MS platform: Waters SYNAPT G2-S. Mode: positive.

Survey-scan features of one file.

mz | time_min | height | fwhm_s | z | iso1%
412.164 | 5.60 | 7.3e2 | 11 | - | -
413.123 | 5.60 | 6.9e2 | 10 | - | -
197.053 | 5.60 | 6.6e2 | 10 | - | -
705.131 | 5.60 | 5.9e2 | 21 | - | -
158.128 | 5.62 | 1.1e3 | 4 | - | -
779.149 | 5.62 | 9.0e2 | 19 | - | -
238.074 | 5.62 | 8.3e2 | 10 | - | -
235.009 | 5.62 | 7.9e2 | 12 | - | -
303.191 | 5.62 | 6.9e2 | 5 | - | -
348.995 | 5.62 | 5.8e2 | 10 | - | -
245.149 | 5.63 | 9.3e2 | 11 | - | -
176.128 | 5.65 | 2.2e3 | 6 | - | -
139.123 | 5.65 | 7.2e2 | 5 | - | -
227.102 | 5.65 | 5.9e2 | 25 | - | -
167.118 | 5.65 | 5.4e2 | 8 | - | -
427.136 | 5.68 | 2.7e3 | 6 | 1 | 19
398.024 | 5.68 | 2.2e3 | 11 | 1 | 22
255.134 | 5.68 | 1.9e3 | 8 | 1 | 16
209.117 | 5.68 | 1.2e3 | 6 | - | -
297.154 | 5.68 | 1.2e3 | 7 | - | -
234.109 | 5.68 | 9.6e2 | 8 | - | -
185.092 | 5.68 | 8.4e2 | 7 | - | -
307.138 | 5.68 | 8.1e2 | 11 | - | -
313.126 | 5.68 | 7.5e2 | 6 | - | -
337.089 | 5.68 | 7.2e2 | 9 | - | -
413.997 | 5.68 | 6.7e2 | 9 | - | -
191.106 | 5.68 | 6.0e2 | 10 | - | -
102.066 | 5.68 | 5.8e2 | 13 | - | -
160.097 | 5.68 | 5.6e2 | 10 | - | -
293.063 | 5.70 | 2.1e3 | 8 | - | -
240.095 | 5.70 | 1.7e3 | 11 | 1 | 22
255.065 | 5.70 | 1.6e3 | 5 | - | -
431.097 | 5.70 | 1.5e3 | 6 | - | -
236.149 | 5.70 | 1.3e3 | 7 | - | -
144.045 | 5.70 | 1.1e3 | 8 | - | -
227.127 | 5.70 | 9.8e2 | 8 | - | -
297.149 | 5.70 | 8.3e2 | 8 | - | -
200.102 | 5.70 | 6.5e2 | 9 | - | -
214.119 | 5.70 | 6.1e2 | 7 | - | -
303.111 | 5.70 | 5.7e2 | 7 | - | -
294.183 | 5.70 | 5.7e2 | 12 | - | -
697.148 | 5.70 | 5.5e2 | 8 | - | -
453.077 | 5.70 | 5.4e2 | 5 | - | -
157.061 | 5.71 | 2.1e3 | 7 | - | -
111.055 | 5.71 | 1.6e3 | 7 | - | -
200.011 | 5.71 | 1.5e3 | 11 | - | -
159.028 | 5.71 | 7.4e2 | 14 | - | -
256.069 | 5.71 | 7.1e2 | 9 | - | -
481.180 | 5.71 | 6.9e2 | 6 | - | -
199.021 | 5.71 | 6.6e2 | 8 | - | -
684.114 | 5.71 | 5.2e2 | 5 | - | -
116.049 | 5.71 | 5.2e2 | 10 | - | -
378.982 | 5.73 | 1.7e3 | 6 | - | -
164.994 | 5.73 | 1.7e3 | 4 | - | -
687.054 | 5.73 | 7.9e2 | 4 | - | -
671.078 | 5.73 | 7.7e2 | 3 | - | -
216.032 | 5.75 | 1.7e3 | 4 | - | -
186.087 | 5.75 | 1.6e3 | 5 | - | -
136.076 | 5.75 | 6.1e2 | 6 | - | -
349.114 | 5.75 | 5.9e2 | 6 | - | -
231.170 | 5.75 | 5.4e2 | 16 | - | -
130.086 | 5.75 | 5.4e2 | 8 | - | -
201.073 | 5.76 | 2.1e3 | 11 | - | -
146.118 | 5.76 | 1.2e3 | 8 | - | -
262.037 | 5.76 | 1.0e3 | 7 | - | -
333.143 | 5.76 | 7.0e2 | 7 | - | -
221.128 | 5.78 | 1.3e3 | 15 | - | -
355.262 | 5.78 | 9.7e2 | 5 | - | -
323.111 | 5.78 | 7.0e2 | 10 | - | -
294.180 | 5.78 | 6.9e2 | 17 | - | -
227.140 | 5.78 | 5.4e2 | 26 | - | -
183.074 | 5.78 | 5.3e2 | 4 | - | -
243.145 | 5.78 | 5.2e2 | 7 | - | -
304.165 | 5.80 | 2.7e3 | 11 | 1 | 20
132.102 | 5.80 | 2.1e3 | 6 | - | -
705.379 | 5.80 | 1.7e3 | 5 | 1 | 42
686.200 | 5.80 | 1.1e3 | 45 | - | -
199.107 | 5.80 | 7.6e2 | 5 | - | -
242.102 | 5.80 | 5.4e2 | 8 | - | -
254.111 | 5.82 | 1.8e3 | 4 | - | -
146.081 | 5.82 | 1.6e3 | 7 | - | -
242.158 | 5.82 | 1.5e3 | 32 | - | -
362.369 | 5.82 | 1.1e3 | 33 | - | -
270.085 | 5.82 | 7.9e2 | 5 | - | -
128.071 | 5.82 | 6.7e2 | 4 | - | -
290.123 | 5.82 | 6.7e2 | 20 | - | -
611.185 | 5.82 | 6.4e2 | 24 | - | -
114.091 | 5.82 | 5.3e2 | 15 | - | -
253.130 | 5.83 | 1.3e3 | 11 | - | -
279.170 | 5.83 | 1.2e3 | 10 | - | -
100.076 | 5.83 | 8.9e2 | 13 | - | -
187.108 | 5.83 | 6.5e2 | 8 | - | -
779.156 | 5.83 | 6.0e2 | 10 | - | -
459.136 | 5.83 | 5.8e2 | 11 | 1 | 37
309.096 | 5.85 | 2.3e3 | 9 | 1 | 19
261.123 | 5.85 | 1.7e3 | 10 | - | -
229.129 | 5.85 | 1.7e3 | 9 | - | -
252.065 | 5.85 | 1.2e3 | 4 | - | -
269.112 | 5.85 | 9.8e2 | 8 | - | -
343.064 | 5.85 | 9.6e2 | 11 | - | -
315.103 | 5.85 | 5.9e2 | 4 | - | -
437.155 | 5.85 | 5.7e2 | 10 | - | -
116.070 | 5.85 | 5.2e2 | 39 | - | -
759.221 | 5.87 | 1.5e3 | 35 | - | -
166.097 | 5.87 | 1.1e3 | 11 | - | -
195.112 | 5.87 | 5.8e2 | 23 | - | -
230.158 | 5.88 | 2.5e3 | 31 | 1 | 13
233.051 | 5.88 | 1.3e3 | 9 | - | -
832.238 | 5.88 | 1.2e3 | 35 | - | -
227.043 | 5.88 | 1.2e3 | 5 | - | -
249.025 | 5.88 | 1.1e3 | 7 | - | -
194.042 | 5.88 | 8.9e2 | 5 | - | -
264.999 | 5.88 | 7.4e2 | 7 | - | -
152.082 | 5.90 | 2.0e3 | 6 | 1 | 9
283.140 | 5.90 | 2.0e3 | 26 | - | -
189.087 | 5.90 | 1.2e3 | 9 | - | -
515.536 | 5.90 | 8.8e2 | 19 | - | -
156.077 | 5.92 | 1.5e3 | 7 | - | -
180.076 | 5.92 | 9.6e2 | 8 | - | -
220.069 | 5.92 | 9.4e2 | 7 | - | -
288.202 | 5.92 | 5.3e2 | 13 | - | -
187.045 | 5.95 | 1.4e3 | 8 | - | -
181.037 | 5.95 | 1.3e3 | 8 | - | -
280.166 | 5.95 | 1.2e3 | 29 | - | -
252.159 | 5.95 | 9.0e2 | 11 | - | -
203.019 | 5.95 | 7.3e2 | 6 | - | -
307.100 | 5.95 | 6.6e2 | 6 | - | -
125.071 | 5.95 | 6.6e2 | 14 | - | -
487.505 | 5.95 | 6.1e2 | 33 | - | -
550.629 | 5.95 | 5.7e2 | 15 | - | -
240.054 | 5.96 | 1.4e3 | 8 | 1 | 16
239.139 | 5.96 | 1.1e3 | 12 | - | -
282.182 | 5.96 | 9.5e2 | 12 | - | -
565.154 | 5.96 | 7.1e2 | 10 | - | -
104.071 | 5.98 | 9.4e2 | 10 | - | -
282.180 | 5.98 | 8.8e2 | 13 | - | -
306.049 | 5.98 | 7.8e2 | 7 | - | -
112.050 | 5.98 | 7.4e2 | 9 | - | -
202.070 | 5.98 | 7.0e2 | 12 | - | -
271.060 | 5.98 | 6.9e2 | 10 | - | -
134.096 | 5.98 | 6.0e2 | 10 | - | -
758.220 | 6.00 | 2.0e3 | 42 | - | -
326.088 | 6.00 | 9.8e2 | 10 | - | -
209.128 | 6.00 | 9.4e2 | 24 | - | -
185.092 | 6.00 | 8.6e2 | 5 | - | -
303.111 | 6.00 | 8.2e2 | 7 | - | -
196.096 | 6.00 | 7.9e2 | 13 | - | -
834.238 | 6.00 | 7.5e2 | 25 | 1 | 55
211.108 | 6.00 | 5.5e2 | 7 | - | -
153.041 | 6.02 | 1.4e3 | 5 | - | -
200.103 | 6.02 | 1.4e3 | 5 | - | -
413.123 | 6.02 | 1.0e3 | 5 | - | -
127.050 | 6.02 | 1.0e3 | 5 | - | -
687.198 | 6.02 | 6.0e2 | 14 | - | -
325.089 | 6.03 | 2.0e3 | 9 | - | -
398.023 | 6.03 | 1.7e3 | 10 | 1 | 16
269.124 | 6.03 | 1.1e3 | 6 | - | -
298.092 | 6.03 | 8.9e2 | 9 | - | -
242.113 | 6.03 | 6.7e2 | 5 | - | -
272.075 | 6.03 | 5.6e2 | 6 | - | -
320.076 | 6.03 | 5.5e2 | 4 | - | -
158.118 | 6.03 | 5.4e2 | 43 | - | -
200.011 | 6.05 | 2.5e3 | 5 | - | -
238.074 | 6.05 | 1.6e3 | 4 | 1 | 19
144.044 | 6.05 | 1.4e3 | 5 | - | -
159.029 | 6.05 | 1.3e3 | 6 | - | -
382.050 | 6.05 | 1.1e3 | 9 | 1 | 22
262.128 | 6.05 | 1.0e3 | 10 | - | -
413.998 | 6.05 | 7.8e2 | 8 | - | -
245.150 | 6.05 | 7.8e2 | 5 | - | -
192.069 | 6.05 | 7.4e2 | 5 | - | -
204.069 | 6.05 | 7.1e2 | 12 | - | -
116.049 | 6.05 | 6.1e2 | 6 | - | -
307.136 | 6.05 | 5.6e2 | 4 | - | -
461.258 | 6.05 | 5.5e2 | 6 | - | -
122.060 | 6.05 | 5.4e2 | 12 | - | -
256.068 | 6.07 | 8.8e2 | 6 | - | -
342.055 | 6.07 | 6.2e2 | 10 | - | -
347.070 | 6.07 | 5.2e2 | 10 | - | -
155.081 | 6.08 | 2.2e3 | 9 | - | -
190.119 | 6.08 | 1.9e3 | 16 | 1 | 17
240.094 | 6.08 | 1.8e3 | 5 | - | -
159.076 | 6.08 | 5.7e2 | 8 | - | -
197.053 | 6.08 | 5.3e2 | 4 | - | -
346.054 | 6.10 | 2.3e3 | 8 | 1 | 13
256.165 | 6.10 | 9.6e2 | 6 | - | -
834.242 | 6.10 | 7.7e2 | 20 | - | -
275.160 | 6.12 | 1.1e3 | 11 | - | -
368.036 | 6.12 | 7.6e2 | 6 | - | -
281.098 | 6.12 | 6.7e2 | 10 | - | -
184.095 | 6.12 | 5.7e2 | 17 | - | -
135.030 | 6.12 | 5.4e2 | 8 | - | -
334.176 | 6.14 | 9.4e2 | 22 | - | -
293.121 | 6.15 | 2.2e3 | 6 | 1 | 13
113.023 | 6.15 | 2.1e3 | 7 | - | -
309.095 | 6.15 | 1.5e3 | 7 | - | -
229.129 | 6.15 | 1.3e3 | 6 | - | -
311.037 | 6.15 | 1.3e3 | 8 | - | -
253.128 | 6.15 | 8.9e2 | 6 | - | -
166.097 | 6.15 | 8.6e2 | 8 | - | -
170.032 | 6.15 | 7.6e2 | 20 | - | -
168.066 | 6.17 | 5.3e2 | 10 | - | -
189.087 | 6.19 | 2.1e3 | 10 | - | -
154.058 | 6.19 | 6.0e2 | 17 | - | -
261.123 | 6.22 | 2.6e3 | 6 | - | -
143.033 | 6.23 | 8.0e2 | 29 | - | -
319.126 | 6.25 | 1.3e3 | 10 | - | -
335.096 | 6.25 | 8.5e2 | 11 | - | -
224.092 | 6.25 | 6.1e2 | 8 | - | -
236.149 | 6.25 | 5.7e2 | 11 | - | -
265.154 | 6.27 | 1.9e3 | 8 | - | -
335.099 | 6.27 | 1.2e3 | 10 | 1 | 14
251.139 | 6.27 | 1.0e3 | 10 | - | -
198.123 | 6.27 | 9.2e2 | 16 | - | -
241.129 | 6.27 | 8.8e2 | 21 | 1 | 22
306.048 | 6.28 | 1.0e3 | 6 | - | -
343.063 | 6.28 | 8.2e2 | 5 | - | -
269.124 | 6.28 | 7.7e2 | 5 | - | -
382.109 | 6.28 | 7.5e2 | 10 | - | -
112.050 | 6.28 | 6.3e2 | 5 | - | -
239.139 | 6.30 | 8.9e2 | 7 | - | -
134.096 | 6.30 | 8.7e2 | 4 | - | -
325.088 | 6.32 | 1.9e3 | 6 | - | -
154.134 | 6.32 | 9.4e2 | 18 | - | -
173.092 | 6.32 | 8.5e2 | 7 | - | -
204.068 | 6.32 | 7.6e2 | 7 | - | -
167.070 | 6.32 | 7.5e2 | 8 | - | -
217.154 | 6.32 | 6.4e2 | 26 | - | -
342.053 | 6.32 | 5.4e2 | 6 | - | -
326.086 | 6.34 | 1.1e3 | 7 | - | -
397.091 | 6.34 | 6.7e2 | 23 | - | -
109.076 | 6.34 | 6.1e2 | 6 | - | -
323.216 | 6.34 | 5.7e2 | 4 | - | -
592.295 | 6.35 | 1.8e3 | 8 | 1 | 22
114.066 | 6.37 | 1.5e3 | 18 | - | -
136.048 | 6.37 | 1.2e3 | 18 | - | -
133.073 | 6.37 | 1.0e3 | 8 | - | -
525.283 | 6.37 | 6.0e2 | 6 | - | -
264.158 | 6.39 | 9.5e2 | 7 | - | -
115.050 | 6.39 | 6.9e2 | 10 | - | -
100.075 | 6.39 | 6.6e2 | 14 | - | -
346.054 | 6.40 | 2.1e3 | 6 | - | -
395.096 | 6.40 | 1.8e3 | 17 | 1 | 16
203.139 | 6.40 | 9.5e2 | 7 | - | -
238.146 | 6.40 | 5.7e2 | 10 | - | -
310.175 | 6.42 | 9.1e2 | 10 | - | -
118.086 | 6.42 | 6.3e2 | 11 | - | -
267.134 | 6.42 | 5.3e2 | 11 | - | -
168.066 | 6.44 | 1.1e3 | 6 | - | -
686.204 | 6.44 | 1.1e3 | 5 | 1 | 28
266.149 | 6.44 | 1.0e3 | 5 | - | -
274.186 | 6.44 | 5.7e2 | 6 | - | -
346.221 | 6.46 | 1.1e3 | 9 | - | -
611.182 | 6.46 | 9.6e2 | 13 | - | -
238.143 | 6.46 | 6.8e2 | 8 | - | -
297.121 | 6.46 | 6.5e2 | 11 | - | -
189.087 | 6.48 | 2.5e3 | 7 | - | -
281.099 | 6.48 | 1.2e3 | 6 | - | -
322.141 | 6.48 | 1.1e3 | 6 | - | -
265.155 | 6.48 | 1.0e3 | 8 | - | -
242.151 | 6.48 | 1.0e3 | 12 | - | -
332.134 | 6.48 | 9.3e2 | 9 | - | -
459.473 | 6.48 | 7.7e2 | 11 | - | -
231.158 | 6.48 | 6.8e2 | 11 | - | -
180.102 | 6.50 | 2.0e3 | 10 | 1 | 11
143.081 | 6.50 | 6.8e2 | 9 | - | -
196.095 | 6.50 | 6.1e2 | 9 | - | -
128.070 | 6.50 | 5.9e2 | 12 | - | -
120.065 | 6.50 | 5.6e2 | 9 | - | -
298.091 | 6.52 | 1.3e3 | 8 | - | -
243.144 | 6.52 | 9.1e2 | 8 | - | -
762.217 | 6.52 | 6.2e2 | 10 | - | -
382.108 | 6.54 | 1.1e3 | 3 | - | -
156.064 | 6.54 | 7.4e2 | 7 | - | -
247.139 | 6.54 | 6.8e2 | 6 | - | -
159.113 | 6.54 | 6.6e2 | 9 | - | -
281.113 | 6.54 | 6.4e2 | 8 | - | -
297.804 | 6.54 | 5.8e2 | 4 | - | -
181.097 | 6.54 | 5.8e2 | 10 | - | -
279.133 | 6.55 | 2.8e3 | 7 | 1 | 20
325.111 | 6.55 | 1.5e3 | 9 | - | -
211.144 | 6.55 | 1.3e3 | 8 | - | -
319.126 | 6.55 | 1.2e3 | 9 | 1 | 23
283.139 | 6.55 | 9.9e2 | 6 | - | -
335.100 | 6.55 | 9.2e2 | 6 | - | -
297.735 | 6.55 | 6.0e2 | 6 | - | -
251.138 | 6.57 | 2.4e3 | 11 | - | -
271.059 | 6.57 | 2.0e3 | 7 | - | -
144.113 | 6.57 | 8.5e2 | 7 | - | -
159.076 | 6.57 | 8.4e2 | 10 | - | -
297.720 | 6.57 | 6.2e2 | 10 | - | -
101.034 | 6.59 | 5.8e2 | 4 | - | -
297.683 | 6.59 | 5.8e2 | 8 | - | -
273.180 | 6.60 | 1.5e3 | 15 | - | -
204.032 | 6.60 | 1.2e3 | 7 | - | -
175.107 | 6.60 | 9.2e2 | 11 | - | -
246.079 | 6.60 | 8.1e2 | 7 | - | -
112.075 | 6.60 | 8.0e2 | 6 | - | -
228.069 | 6.60 | 7.4e2 | 11 | - | -
167.071 | 6.62 | 9.8e2 | 5 | - | -
111.055 | 6.64 | 1.5e3 | 7 | - | -
245.113 | 6.64 | 1.2e3 | 6 | - | -
305.162 | 6.64 | 5.8e2 | 7 | - | -
410.104 | 6.64 | 5.5e2 | 9 | - | -
592.295 | 6.66 | 1.9e3 | 5 | 1 | 33
432.085 | 6.66 | 5.7e2 | 10 | - | -
310.179 | 6.67 | 7.1e2 | 4 | - | -
346.221 | 6.69 | 2.2e3 | 8 | - | -
295.164 | 6.69 | 2.1e3 | 22 | 1 | 21
367.148 | 6.69 | 1.9e3 | 13 | 1 | 23
335.072 | 6.69 | 8.1e2 | 10 | - | -
612.182 | 6.69 | 6.4e2 | 36 | - | -
343.161 | 6.69 | 6.2e2 | 9 | - | -
203.053 | 6.69 | 6.0e2 | 10 | - | -
448.058 | 6.69 | 5.8e2 | 7 | - | -
130.097 | 6.71 | 1.9e3 | 7 | - | -
273.107 | 6.71 | 1.9e3 | 5 | - | -
141.066 | 6.71 | 1.7e3 | 5 | - | -
286.175 | 6.71 | 1.4e3 | 8 | - | -
316.211 | 6.71 | 1.3e3 | 6 | - | -
230.113 | 6.71 | 1.3e3 | 18 | - | -
315.165 | 6.71 | 1.1e3 | 6 | - | -
216.123 | 6.71 | 9.9e2 | 7 | - | -
332.134 | 6.71 | 8.2e2 | 8 | - | -
247.128 | 6.71 | 7.7e2 | 9 | - | -
253.070 | 6.71 | 6.6e2 | 17 | - | -
707.220 | 6.71 | 6.2e2 | 11 | - | -
307.101 | 6.71 | 5.4e2 | 15 | - | -
360.149 | 6.72 | 2.6e3 | 7 | 1 | 21
142.086 | 6.72 | 1.3e3 | 20 | - | -
180.087 | 6.72 | 1.1e3 | 8 | - | -
109.028 | 6.72 | 1.1e3 | 10 | - | -
259.080 | 6.72 | 9.0e2 | 16 | - | -
508.272 | 6.72 | 8.2e2 | 8 | - | -
198.096 | 6.72 | 8.0e2 | 9 | - | -
208.096 | 6.72 | 6.2e2 | 9 | - | -
289.091 | 6.75 | 2.4e3 | 9 | - | -
834.236 | 6.75 | 1.4e3 | 47 | 1 | 49
702.262 | 6.75 | 1.3e3 | 6 | - | -
343.122 | 6.75 | 1.1e3 | 6 | - | -
260.123 | 6.75 | 6.9e2 | 8 | - | -
344.206 | 6.77 | 2.3e3 | 9 | - | -
289.175 | 6.77 | 2.2e3 | 7 | 1 | 14
252.053 | 6.77 | 2.2e3 | 5 | - | -
298.091 | 6.77 | 2.0e3 | 7 | - | -
247.165 | 6.77 | 1.6e3 | 17 | 1 | 18
173.092 | 6.77 | 1.5e3 | 36 | - | -
281.112 | 6.77 | 1.5e3 | 9 | - | -
257.160 | 6.77 | 1.4e3 | 20 | - | -
212.091 | 6.77 | 1.1e3 | 8 | - | -
271.079 | 6.77 | 8.8e2 | 14 | - | -
122.060 | 6.77 | 6.5e2 | 7 | - | -
152.035 | 6.79 | 1.6e3 | 9 | - | -
213.123 | 6.79 | 1.3e3 | 17 | - | -
258.096 | 6.79 | 1.2e3 | 10 | - | -
323.159 | 6.79 | 7.8e2 | 9 | - | -
269.124 | 6.79 | 5.6e2 | 7 | - | -
244.129 | 6.80 | 1.9e3 | 5 | - | -
526.174 | 6.80 | 1.6e3 | 6 | - | -
171.065 | 6.80 | 1.6e3 | 8 | - | -
347.096 | 6.80 | 1.2e3 | 8 | - | -
282.154 | 6.80 | 1.0e3 | 12 | - | -
235.107 | 6.80 | 8.6e2 | 6 | - | -
227.113 | 6.80 | 7.0e2 | 11 | - | -
195.076 | 6.80 | 6.8e2 | 5 | - | -
236.148 | 6.80 | 6.4e2 | 17 | - | -
245.149 | 6.80 | 5.4e2 | 7 | - | -
338.086 | 6.82 | 2.1e3 | 6 | 1 | 29
547.103 | 6.82 | 1.1e3 | 5 | - | -
162.055 | 6.82 | 7.1e2 | 6 | - | -
156.065 | 6.82 | 6.7e2 | 13 | - | -
367.072 | 6.82 | 6.0e2 | 10 | - | -
302.085 | 6.82 | 5.4e2 | 10 | - | -
176.091 | 6.84 | 9.5e2 | 5 | - | -
138.055 | 6.84 | 7.5e2 | 19 | - | -
243.065 | 6.84 | 7.4e2 | 7 | - | -
271.060 | 6.84 | 7.3e2 | 7 | - | -
146.093 | 6.84 | 6.5e2 | 6 | - | -
147.075 | 6.84 | 5.8e2 | 12 | - | -
198.112 | 6.84 | 5.8e2 | 31 | - | -
227.103 | 6.84 | 5.7e2 | 6 | - | -
305.159 | 6.86 | 1.4e3 | 6 | - | -
350.170 | 6.86 | 6.6e2 | 8 | - | -
256.117 | 6.86 | 5.7e2 | 19 | - | -
178.951 | 6.86 | 5.5e2 | 5 | - | -
154.049 | 6.87 | 2.1e3 | 6 | - | -
422.101 | 6.87 | 1.9e3 | 9 | - | -
275.069 | 6.87 | 1.9e3 | 11 | - | -
224.128 | 6.87 | 1.5e3 | 8 | - | -
219.047 | 6.87 | 9.5e2 | 7 | - | -
242.157 | 6.87 | 9.3e2 | 25 | - | -
254.101 | 6.87 | 9.0e2 | 9 | - | -
182.092 | 6.87 | 8.3e2 | 8 | - | -
271.128 | 6.87 | 5.3e2 | 8 | - | -
497.131 | 6.89 | 2.6e3 | 11 | 1 | 24
453.142 | 6.89 | 1.9e3 | 13 | 1 | 39
535.087 | 6.89 | 1.9e3 | 13 | 1 | 28
491.097 | 6.89 | 1.7e3 | 10 | 1 | 38
519.113 | 6.89 | 1.5e3 | 10 | 1 | 32
116.070 | 6.89 | 1.5e3 | 27 | - | -
